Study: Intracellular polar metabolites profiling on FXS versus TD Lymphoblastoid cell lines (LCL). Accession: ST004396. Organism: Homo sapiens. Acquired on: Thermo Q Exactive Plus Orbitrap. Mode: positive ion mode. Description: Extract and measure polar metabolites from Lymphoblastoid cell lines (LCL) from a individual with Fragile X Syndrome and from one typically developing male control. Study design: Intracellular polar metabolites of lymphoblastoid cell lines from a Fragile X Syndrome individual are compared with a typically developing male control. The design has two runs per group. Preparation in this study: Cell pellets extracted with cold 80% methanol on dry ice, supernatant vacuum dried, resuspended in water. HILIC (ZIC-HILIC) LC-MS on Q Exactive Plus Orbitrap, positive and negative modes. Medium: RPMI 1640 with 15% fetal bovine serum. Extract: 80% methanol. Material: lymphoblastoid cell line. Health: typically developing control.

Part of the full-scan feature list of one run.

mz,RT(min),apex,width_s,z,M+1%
363.090,6.76,5.7e4,6,-,-
206.067,6.76,5.1e4,23,-,-
91.055,6.78,9.5e4,22,-,-
219.059,6.78,6.8e4,12,-,-
226.045,6.80,2.0e5,10,-,-
95.086,6.80,5.3e4,69,-,-
142.086,6.83,5.9e4,56,-,-
234.185,6.83,5.3e4,59,-,-
170.096,6.83,4.8e4,64,-,-
446.167,6.83,3.9e4,19,-,-
143.082,6.85,1.2e5,16,-,-
97.992,6.85,9.0e4,85,-,-
115.050,6.85,5.3e4,9,-,-
174.149,6.85,3.7e4,43,-,-
229.155,6.88,2.5e5,14,-,-
145.986,6.88,1.1e5,17,-,-
166.064,6.88,8.7e4,39,-,-
180.044,6.88,6.7e4,36,-,-
305.136,6.88,6.3e4,33,-,-
218.025,6.88,4.6e4,7,-,-
216.975,6.88,4.6e4,12,-,-
234.918,6.88,4.5e4,20,-,-
212.033,6.88,4.3e4,10,-,-
126.103,6.88,4.2e4,29,-,-
140.068,6.88,4.0e4,7,-,-
122.097,6.88,4.0e4,35,-,-
153.139,6.88,4.0e4,17,-,-
233.915,6.88,3.6e4,13,-,-
133.105,6.88,3.4e4,22,-,-
206.025,6.88,3.3e4,32,-,-
203.176,6.88,3.3e4,29,-,-
235.913,6.88,3.2e4,10,-,-
125.082,6.88,3.0e4,7,-,-
166.046,6.88,2.9e4,13,-,-
250.892,6.88,2.9e4,14,-,-
242.115,6.88,2.8e4,6,-,-
152.082,6.88,2.7e4,13,-,-
122.007,6.90,6.2e4,22,-,-
91.030,6.90,5.1e4,32,-,-
127.123,6.90,5.1e4,9,-,-
